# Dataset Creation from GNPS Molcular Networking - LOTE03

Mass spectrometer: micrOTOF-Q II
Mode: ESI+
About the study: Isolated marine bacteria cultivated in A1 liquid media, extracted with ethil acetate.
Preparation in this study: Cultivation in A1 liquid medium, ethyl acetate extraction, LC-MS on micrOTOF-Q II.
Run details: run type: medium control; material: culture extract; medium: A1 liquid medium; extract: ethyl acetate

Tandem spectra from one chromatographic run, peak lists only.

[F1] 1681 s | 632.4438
109.0595:20;117.0512:21;291.2285:47;296.0807:27;300.0615:21;305.1778:30;311.2617:114;327.2173:24;329.2822:30;335.2572:62;344.2349:21;345.1055:34;348.1196:22;355.2844:81;357.1524:27;362.2953:22;379.3097:26;395.2402:27;406.3049:21;463.3246:21;471.3562:19;489.3273:34;490.3055:25;511.2618:20;529.3851:25;574.2343:20;575.3731:21;577.2692:20;582.3286:21;596.4258:20;613.4976:24;615.4121:56;616.4597:24;629.4308:38;630.4294:33;632.4459:999

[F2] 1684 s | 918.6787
261.8048:342;285.0918:314;324.1263:230;325.1363:245;329.2030:224;344.1818:210;350.3223:217;353.2335:280;355.2808:999;377.2777:238;389.3248:251;394.3382:224;401.3897:265;415.3366:335;424.2993:363;439.2303:230;467.3121:230;475.3298:259;493.3752:203;521.2673:259;545.3350:203;552.3063:238;558.6218:335;560.3066:217;564.3018:238;578.3002:230;583.2476:280;584.3958:230;588.3499:335;650.3538:245;661.3936:217;664.4102:217;665.3919:245;748.3834:210;791.3375:224;834.3909:377

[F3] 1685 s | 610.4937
283.1819:40;303.1435:77;309.1927:68;311.2784:49;315.2876:136;327.2034:157;353.2137:105;355.2929:77;359.2101:117;371.2322:124;415.2577:999;553.4374:46;593.4599:217;594.4744:60;595.4801:46;597.4622:912;598.4685:42;608.3787:46;610.4971:104

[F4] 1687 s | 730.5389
255.2315:352;256.2446:137;257.2522:38;299.2596:50;303.1511:48;311.3396:40;313.2724:33;333.3091:38;335.2932:41;336.2200:53;337.2554:53;339.2399:33;352.3289:39;355.2768:292;356.2927:119;371.2430:40;373.1288:33;376.2925:38;377.3141:60;387.3128:49;392.2331:103;399.2974:81;414.2200:42;415.2157:49;431.3324:33;442.3388:35;537.4797:64;538.4877:41;587.5103:54;713.5046:377;714.5045:158;715.5096:44;717.7532:35;727.5189:157;728.5162:185;730.5325:999

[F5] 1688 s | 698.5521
94.9473:42;95.0822:61;117.0865:55;177.0870:51;267.2639:62;309.1892:64;310.2346:50;311.2629:123;333.2924:119;341.3557:67;355.2853:999;356.3016:119;357.1778:51;357.2989:50;367.2630:64;371.2445:54;392.2327:138;393.2343:56;397.2499:59;411.2729:68;412.2288:58;415.2411:117;488.2846:43;503.3205:421;507.3387:59;525.2509:43;641.3532:50;645.2875:45;661.4738:51;663.4629:42;681.5132:214;682.4995:53;683.5040:51;685.5175:235;696.5004:95;698.5496:419

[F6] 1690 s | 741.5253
117.0870:113;133.0887:153;265.1738:215;285.2760:409;295.6880:414;297.2427:135;305.7477:181;309.1982:238;311.2584:232;326.2210:128;327.7589:308;328.2785:162;329.3014:450;330.3058:156;339.7128:110;349.7840:281;350.2828:141;352.3291:363;353.2167:294;355.2846:999;356.2866:208;371.7967:158;392.2387:319;393.2584:130;397.2353:163;399.3011:187;430.1955:171;461.3835:188;496.4051:110;503.2752:108;551.5081:167;603.5200:191;733.0345:312;733.5217:198;739.6544:123;741.5169:777

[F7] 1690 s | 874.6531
133.0947:513;169.0509:554;297.3260:554;311.2657:675;312.1996:472;317.1902:472;348.2727:526;353.1247:756;355.2853:999;355.7000:635;362.2762:635;363.2275:607;365.3068:635;392.2304:688;398.1687:500;399.2995:972;401.3188:580;413.2784:648;414.1333:621;427.2955:540;439.3052:500;443.3458:918;446.7370:554;475.3541:554;493.2830:500;539.2863:500;541.3037:729;545.4455:500;563.3991:554;575.0687:607;620.3812:500;647.4524:554;692.4788:580;717.4160:486;841.6891:500;858.5680:635

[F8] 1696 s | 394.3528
89.0559:59;107.0714:101;133.0879:999;134.0916:71;151.1008:114;177.1184:59;195.1332:262;377.3276:351;378.3315:67

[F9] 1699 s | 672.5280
97.0701:58;273.2418:155;283.2721:115;289.2380:76;297.2309:42;301.1396:58;330.2044:43;331.2290:48;333.3198:59;335.1515:50;337.2583:64;347.2896:100;349.2720:97;355.2876:154;356.2800:107;369.1767:62;405.3280:134;423.3255:232;424.3315:46;425.3011:65;459.2654:48;463.3664:103;464.3776:56;483.2959:41;497.2019:45;522.3678:45;531.3884:56;573.3732:55;621.4354:57;637.3687:72;655.5017:349;656.5302:108;657.4041:53;657.5222:66;670.4977:79;672.5242:999

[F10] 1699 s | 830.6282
288.9719:116;291.1762:96;293.1570:89;312.2429:94;313.1779:94;319.2692:87;338.0636:125;338.3119:96;350.3322:87;355.2842:466;356.2827:149;371.2681:112;377.3266:152;387.2270:145;399.3057:256;403.1926:100;420.1991:143;429.1199:91;430.2558:89;457.1332:89;483.2755:89;486.3063:161;499.2683:127;500.4161:118;519.3767:114;528.2401:107;535.5855:91;626.4689:94;671.3770:87;705.3719:89;716.3538:91;756.4161:100;774.0040:87;795.5821:163;796.5868:201;830.6188:999

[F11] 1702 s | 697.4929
133.0899:347;265.1832:198;267.2629:184;274.1799:249;282.1724:236;283.1711:147;285.2867:886;286.2698:178;295.6973:306;296.1897:274;305.7452:409;309.1928:559;327.2030:187;329.3021:999;349.7798:397;350.2852:208;353.2124:315;355.2707:526;371.2344:370;397.2514:306;415.2499:199;441.2700:167;443.2741:147;479.4109:157;485.3102:227;503.3317:158;505.3953:172;591.3559:295;663.5095:280;680.4518:198;681.5057:190;688.9817:532;689.4756:339;689.9567:228;695.4066:213;697.4846:733

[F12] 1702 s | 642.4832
117.0961:55;255.2305:805;256.2290:233;285.2221:44;299.2524:101;304.1630:53;311.2487:272;312.2789:69;313.2922:75;314.1504:47;330.1945:49;331.2411:50;333.0482:50;344.1470:46;347.2700:101;350.2247:45;355.2717:106;357.1622:100;387.3284:143;393.1728:56;425.0749:47;432.2248:50;459.2711:83;468.2059:55;485.2824:48;519.3943:51;585.4362:52;587.3863:45;589.3792:69;591.3630:48;625.4606:645;626.4548:204;627.4748:44;628.4413:82;639.4050:120;642.4883:999

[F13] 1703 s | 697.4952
95.0821:128;117.0903:168;133.0872:424;265.1652:365;267.2695:156;274.1745:159;285.2834:651;286.2733:122;295.6952:300;305.7430:308;309.1925:370;317.7154:115;318.2154:131;327.7578:488;328.2595:262;329.3040:753;330.3007:142;349.7740:465;350.2834:154;353.2155:269;354.2203:198;355.2773:297;371.7875:283;372.2827:125;373.3283:187;397.2443:170;415.2483:165;435.3739:132;523.4302:116;549.4453:116;593.4561:158;663.4955:217;688.9914:465;689.4856:403;690.0042:147;697.4999:999

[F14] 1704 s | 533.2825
291.2319:93;292.2255:40;311.1898:60;312.1809:25;359.2076:26;361.2344:98;405.1445:46;419.1504:68;420.1585:34;433.1586:481;434.1595:129;437.1418:22;447.1828:30;477.2262:32;513.3875:20;531.3918:426;533.2845:999

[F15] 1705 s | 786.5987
95.0839:37;108.0521:35;109.1106:40;111.1069:33;177.1265:30;227.9002:32;283.0894:36;292.2165:36;293.2754:45;294.1996:32;295.3168:34;309.1917:52;327.2102:36;327.3357:34;342.1663:32;351.2428:42;355.2905:130;357.1616:61;361.2375:43;377.0894:47;399.3365:38;412.0460:31;428.3396:31;443.3749:32;465.3337:36;468.2903:30;470.3343:39;503.3048:100;612.3730:33;628.4483:32;650.5682:39;751.5616:180;752.5633:161;753.5613:53;770.5814:56;786.5955:999

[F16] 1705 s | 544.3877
107.0888:27;119.0806:30;268.1478:29;271.1507:34;291.2262:184;292.2309:73;305.1642:36;312.2549:29;315.1677:40;335.2531:39;337.2067:38;359.2127:35;378.2223:30;383.2677:31;388.1964:30;396.7163:30;401.2239:99;409.2547:35;413.2908:36;429.3661:31;445.2417:43;485.1981:67;485.3463:44;486.2273:84;487.2568:71;488.2295:34;489.2366:30;498.2251:58;511.3824:39;525.3481:33;527.3398:43;527.5358:38;529.3708:63;541.5411:61;542.4695:204;544.3853:999

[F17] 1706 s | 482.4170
133.0886:527;177.1178:51;283.1770:999;284.1803:130;315.2903:56;465.3833:714;466.3849:181

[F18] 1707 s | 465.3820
110.0585:152;133.0975:455;278.1230:381;281.0483:175;283.0412:238;283.1834:951;295.1743:161;296.1862:226;297.1915:271;298.1765:175;304.2087:181;306.1166:282;307.1238:187;321.1320:152;323.3051:146;324.2488:166;341.2198:250;366.3130:208;373.3124:205;378.1975:190;396.1273:285;404.3274:193;407.2431:158;409.2863:172;415.3445:277;421.3485:999;422.3629:547;431.2475:187;445.2921:172;446.2859:244;447.2464:265;448.2542:178;449.2659:211;451.3784:232;463.3047:342;463.4105:613

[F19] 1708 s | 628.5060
105.0651:85;270.2350:93;273.2402:526;274.2371:187;279.1812:184;298.2842:148;299.0731:258;303.1540:99;311.2473:122;317.2686:98;335.2829:85;337.2343:163;343.1702:128;347.2507:132;355.0648:86;357.1638:130;361.2967:186;369.2405:180;379.3046:293;380.3044:116;415.2566:135;419.3415:357;443.1717:99;503.2381:88;518.2310:92;536.2379:182;537.2355:114;571.2582:86;574.2141:118;575.3440:110;589.2100:92;611.4836:435;612.5046:146;625.3832:171;626.4694:229;628.4966:999

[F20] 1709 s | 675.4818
117.0866:198;133.0934:333;265.1709:291;285.2774:906;286.2794:245;295.6904:282;305.7448:352;309.1915:654;327.2043:177;327.7599:590;328.2593:339;329.3045:999;330.2171:342;330.3079:177;345.2176:227;349.7850:392;350.2756:317;353.2249:476;355.2729:288;371.2348:182;373.3267:178;397.2478:528;441.2661:170;459.2843:183;529.3327:182;549.4407:229;659.4832:195;666.9881:285;672.5009:197;673.4910:293;675.4753:829

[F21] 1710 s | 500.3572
87.0382:333;97.0207:173;103.0465:276;105.0672:204;107.0809:415;121.0691:455;271.1593:465;272.1343:342;277.2329:195;283.1953:179;290.1500:192;291.2238:999;291.3601:286;292.2317:386;302.1397:192;309.1900:367;325.1893:179;326.3064:195;333.2458:179;335.2607:223;357.1922:722;358.1893:257;369.1939:195;389.2220:179;397.3134:477;398.2932:179;413.2521:201;445.2292:364;468.3104:192;483.3961:283;484.3156:195;485.3281:214;497.5293:192;498.1340:195;498.3818:455;498.4747:452

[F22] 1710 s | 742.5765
95.0842:30;107.0831:19;109.1037:39;133.0904:20;267.2668:23;311.2673:46;337.2864:20;355.2930:118;356.3030:28;372.2667:19;373.2209:20;377.3194:22;397.2637:19;397.3081:22;399.3372:29;403.0368:23;407.3043:34;411.3740:20;443.3842:19;459.2759:69;460.2970:19;521.3900:22;547.3282:24;551.4954:30;552.4993:19;583.4029:41;603.5526:34;697.2997:22;707.5417:168;708.5377:81;709.5688:24;725.5311:57;729.5565:35;740.4973:57;740.7211:19;742.5704:999

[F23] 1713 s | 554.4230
255.2333:999;256.2350:227;327.2000:104;371.2230:89;535.3080:40;537.3951:305;538.4062:46;539.3999:73;552.3489:59;552.5657:88

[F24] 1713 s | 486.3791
91.0496:73;92.0539:76;95.0824:85;103.0574:110;105.0713:108;107.0858:74;119.0752:81;133.0899:111;134.0924:70;135.0851:71;271.1573:69;283.1744:521;284.1778:999;285.1830:896;286.1853:153;287.2439:96;289.1326:92;291.2356:443;292.2325:168;315.1776:282;316.1909:141;317.2862:92;325.1928:66;335.2632:498;336.2581:113;343.2048:158;429.1809:377;430.1815:86;433.1913:75;466.3918:348;467.3864:596;468.3833:149;469.3549:376;470.3478:105;484.3905:202;486.3725:162

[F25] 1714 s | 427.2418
91.0534:24;95.0850:24;96.0425:31;97.0951:23;100.0911:26;149.0241:23;175.1483:27;259.1215:32;267.0610:22;287.1087:24;295.1769:23;301.1429:106;303.1460:41;307.2431:25;314.2716:23;315.1169:139;327.2005:24;342.1577:24;355.2759:34;366.1859:29;366.2878:31;373.3127:28;382.2926:37;390.3031:25;391.3475:27;392.3451:36;407.3732:40;408.3498:30;409.3083:95;410.3024:36;411.2773:24;412.2777:23;412.3871:24;424.3768:28;425.2322:240;427.2433:999

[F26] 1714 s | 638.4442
133.0840:483;274.1805:400;283.1901:632;288.0911:425;295.0269:445;297.2317:574;312.1736:393;327.2213:509;339.2205:548;344.2108:477;345.1657:425;349.2524:393;359.2212:380;363.2493:522;367.2300:561;393.2280:406;397.2567:690;401.2691:612;403.2795:412;419.2575:393;443.2788:406;449.3483:412;450.2244:561;451.2538:387;502.3227:632;573.3198:374;579.3709:412;583.3074:464;603.4711:419;604.4259:367;618.3683:412;621.3899:921;623.3676:400;635.4067:941;636.3654:999;638.4396:780

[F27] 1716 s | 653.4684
133.0893:127;265.1697:90;275.2298:78;283.1805:57;285.2804:241;286.2802:75;287.1785:49;305.7394:66;309.1921:160;310.2016:72;311.2376:51;327.2083:51;327.7647:108;328.2534:50;329.3030:327;349.7726:135;353.2213:107;367.2409:999;368.2496:104;377.2052:63;397.2417:104;415.2557:50;435.3772:46;441.2833:80;479.3872:53;546.8404:84;547.3302:63;635.3917:62;644.9652:70;645.4487:60;651.5598:66

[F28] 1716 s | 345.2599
96.0768:48;100.0750:168;109.0901:46;116.0623:66;122.0932:55;149.0341:51;156.1441:999;157.1412:48;158.1635:42;260.1184:44;276.1958:43;285.3158:86;286.1769:41;286.3086:43;292.2668:53;299.0676:49;300.1282:41;309.2737:59;315.1074:41;318.1572:43;327.2142:82;327.3382:49;329.2289:41;331.3910:45;332.2565:51;343.1981:61

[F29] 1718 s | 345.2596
100.0735:266;101.0745:57;107.0888:138;114.0844:70;156.1406:999;157.1439:87;175.0657:81;222.0949:79;255.1351:66;274.1181:62;278.1899:94;285.1731:55;286.3023:57;288.1679:57;288.2473:60;289.1922:43;300.2239:74;311.2355:87;316.1993:64;327.2463:106;329.2065:45;330.1747:66;343.2599:89

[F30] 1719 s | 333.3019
89.0513:300;98.0989:104;101.0455:219;129.0474:219;133.0911:283;135.0351:75;151.0960:410;206.1188:179;257.2172:219;259.1241:289;271.1216:58;275.1069:69;277.1297:191;285.7937:63;290.0783:156;296.2209:191;299.2757:214;300.0559:162;300.2793:133;301.2055:121;302.2263:266;305.1676:219;308.9052:167;309.8986:237;313.1833:225;313.8369:69;316.1645:191;318.2246:202;319.2853:306;330.3587:81;330.8136:115;330.9818:87;331.1944:999

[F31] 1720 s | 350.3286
89.0553:89;107.0728:90;133.0871:436;151.1008:999;152.1072:56;333.3002:493;334.3034:123

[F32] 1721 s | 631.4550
117.0904:189;133.0871:381;265.1628:329;283.1647:227;285.2843:915;295.6858:240;309.1979:615;327.7614:152;329.3059:999;330.3069:206;335.2450:303;353.2164:639;355.2240:213;371.2261:255;395.2335:156;397.2498:282;413.3804:364;414.3880:330;427.2917:149;435.3705:364;441.2708:251;442.2736:156;459.2772:209;529.3171:155;547.3611:149;593.3935:146;594.4830:168;595.3082:149;614.3811:170;615.4628:171;617.3804:180;628.4681:281;629.3085:195;629.4945:273

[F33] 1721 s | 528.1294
133.0878:68;303.0999:999;304.1035:195;305.1000:87;327.2024:406;328.2045:76;343.1311:201;344.1364:48;509.4107:126;510.4113:46

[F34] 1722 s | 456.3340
91.0477:125;96.0405:64;103.0533:139;105.0705:144;119.0818:93;121.0680:63;121.1058:67;131.0919:75;271.1608:67;283.2285:87;290.1039:75;291.2403:280;300.1244:76;309.3048:108;311.2686:77;313.1644:249;314.1648:122;331.1943:80;335.2782:80;337.2463:59;351.2055:81;354.1840:83;395.3357:92;396.3614:87;397.3549:82;401.2376:174;404.3177:63;412.2256:64;436.3709:60;437.3802:63;438.3556:66;439.3288:115;442.2847:112;454.2949:166;454.4366:999;456.3351:454

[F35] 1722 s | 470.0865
105.0668:88;106.0696:43;256.2388:50;260.1326:65;263.1187:95;283.1768:105;287.1368:64;288.1268:73;289.1280:60;303.1357:181;313.2857:41;329.1837:44;401.1530:279;416.3106:47;417.1844:999;422.3590:43;433.3463:75;443.2536:43;451.3686:75;455.2583:42;457.2096:81;467.5399:483;468.5288:251

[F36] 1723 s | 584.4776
273.2532:311;279.1606:158;289.2794:335;291.2540:124;306.0890:130;317.2712:183;324.1596:131;327.1922:130;335.2708:215;336.2797:155;350.2769:130;365.2129:131;371.2343:259;375.3079:688;376.3083:293;381.1814:119;393.1982:833;394.1808:166;394.3243:124;395.2000:262;398.1978:141;401.2713:130;403.2296:118;417.2990:124;528.2610:160;529.2697:128;549.3807:140;551.3596:121;551.5050:197;565.4020:158;567.4723:651;568.4501:330;581.4434:166;582.3494:151;582.4958:156;584.4689:999

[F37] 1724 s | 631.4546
117.0908:246;133.0896:487;265.1628:336;275.2166:211;281.0564:276;285.2786:999;297.0822:305;297.2376:221;299.0616:655;300.0672:225;301.0564:156;305.7410:179;309.1948:451;327.2015:195;327.7652:276;329.3063:707;330.2897:148;349.7784:297;353.2166:394;355.0721:614;356.0725:335;371.1024:266;371.2243:226;372.0965:182;397.2513:333;399.2507:170;413.3811:222;417.3475:152;441.2841:188;479.3954:151;481.3419:151;524.8329:170;525.3216:150;547.3296:166;573.3412:155;622.9424:240

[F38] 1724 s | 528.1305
112.0769:42;133.0891:42;303.1010:999;304.1035:206;305.0977:96;327.2046:147;343.1324:207;344.1349:53;509.4124:43

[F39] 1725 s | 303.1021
91.0613:781;99.0597:726;118.0673:926;122.0882:708;174.1391:127;207.8853:599;229.0577:599;257.1118:163;261.1627:381;272.1356:272;272.3045:690;285.1439:563;286.1632:926;300.3754:236;301.2045:418;301.2914:999

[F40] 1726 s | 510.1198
133.0964:166;255.2308:566;262.1053:148;283.1697:290;289.1418:169;302.2846:173;303.1672:162;306.1800:162;307.1411:160;313.1342:999;314.1504:155;327.2101:306;330.1368:201;335.2143:221;339.0854:171;341.2017:285;343.1278:146;343.2155:162;351.1227:237;357.1631:240;359.2245:233;367.2313:164;371.1432:214;379.2130:146;384.2228:315;385.2199:164;453.1790:705;455.2049:180;457.2271:153;491.3348:153;495.4035:267;496.2106:150;507.2757:157;507.5196:276;508.3546:481;508.5045:928
